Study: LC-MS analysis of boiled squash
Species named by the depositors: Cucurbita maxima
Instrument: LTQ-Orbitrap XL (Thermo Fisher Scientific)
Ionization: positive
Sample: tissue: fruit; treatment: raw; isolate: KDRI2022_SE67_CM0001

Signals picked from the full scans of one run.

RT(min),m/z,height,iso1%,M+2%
21.27,470.220,9.4e4,-,-
21.27,276.126,7.7e4,-,-
21.30,144.982,5.6e5,-,-
21.30,736.375,3.4e5,33,-
21.30,674.338,1.4e5,33,-
21.30,657.312,1.1e5,30,-
21.30,702.369,8.7e4,29,-
21.30,449.192,8.1e4,20,-
21.33,452.285,5.9e5,21,-
21.33,389.217,3.4e5,19,-
21.33,218.102,1.7e5,-,-
21.33,429.209,9.8e4,20,-
21.36,207.102,2.6e5,10,-
21.36,207.138,1.5e5,-,-
21.36,550.249,7.8e4,-,-
21.36,165.091,7.3e4,-,-
21.39,225.112,5.8e5,13,-
21.39,243.123,5.2e5,13,-
21.39,490.228,2.7e5,26,-
21.39,427.157,2.5e5,-,-
21.39,826.370,2.1e5,-,-
21.39,405.175,1.8e5,20,-
21.39,665.282,1.4e5,33,-
21.39,495.183,1.1e5,29,-
21.39,455.191,9.2e4,34,-
21.39,1012.499,8.2e4,114,-
21.41,428.166,1.1e5,-,-
21.55,512.206,1.2e5,-,-
21.55,515.278,1.1e5,22,-
21.55,464.206,7.3e4,-,-
21.58,434.275,1.1e5,-,-
21.61,407.167,3.4e5,23,-
21.61,402.212,3.3e5,21,-
21.61,406.243,9.3e4,17,-
21.64,608.255,1.5e5,30,8
21.64,508.218,7.7e4,-,-
21.67,343.117,8.8e4,-,-
21.67,460.181,8.2e4,-,-
21.73,438.233,6.8e5,19,-
21.73,235.175,1.4e5,-,-
21.73,415.157,1.2e5,-,-
21.73,308.269,1.2e5,-,-
21.73,364.196,9.8e4,-,-
21.76,307.102,2.1e5,12,-
21.79,188.128,7.1e5,9,-
21.79,503.191,4.0e5,29,-
21.79,170.118,2.7e5,7,-
21.79,566.259,1.5e5,30,-
21.81,158.003,6.0e5,-,-
21.81,689.279,4.4e5,-,-
21.81,712.355,3.3e5,36,8
21.81,418.171,2.6e5,19,-
21.81,561.290,1.6e5,28,-
21.81,479.129,1.5e5,20,-
21.84,514.239,7.0e5,25,-
21.84,446.202,1.1e5,-,-
21.87,540.244,2.8e5,27,-
21.87,434.275,1.5e5,22,-
21.87,491.163,1.4e5,21,-
21.87,219.101,9.8e4,-,-
21.90,235.175,1.3e5,-,-
21.90,473.202,1.0e5,-,-
21.90,586.270,7.4e4,22,-
21.93,235.186,1.9e5,-,-
21.93,432.259,7.6e4,-,-
21.96,697.304,2.6e5,27,-
21.96,1366.665,1.0e5,58,-
21.96,235.189,8.1e4,-,-
21.99,1204.612,2.4e5,69,26
21.99,1042.558,2.1e5,47,-
21.99,349.201,2.0e5,15,-
21.99,639.301,1.6e5,30,-
21.99,478.207,1.3e5,24,-
21.99,331.190,1.1e5,21,-
21.99,511.254,8.4e4,23,-
21.99,1187.585,7.9e4,-,-
22.01,558.327,5.1e5,29,-
22.01,305.211,4.9e5,18,-
22.01,333.206,4.3e5,22,-
22.01,478.264,2.3e5,24,-
22.01,535.251,2.1e5,30,-
22.01,315.195,1.7e5,24,-
22.01,1121.543,9.2e4,65,-
22.01,1066.547,9.0e4,131,-
22.01,827.335,9.0e4,43,-
22.01,578.317,8.8e4,25,-
22.01,543.280,8.7e4,-,-
22.01,519.161,8.2e4,-,-
22.01,506.296,7.8e4,-,-
22.04,748.302,2.6e5,34,-
22.07,144.982,6.6e5,-,-
22.07,566.244,3.9e5,27,-
22.07,594.275,1.1e5,29,-
22.10,712.355,3.3e5,36,-
22.10,689.279,1.2e5,41,-
22.13,424.218,3.1e5,18,-
22.13,365.196,2.4e5,18,-
22.13,452.249,2.0e5,19,-
22.13,227.128,1.5e5,-,-
22.13,349.139,1.3e5,-,-
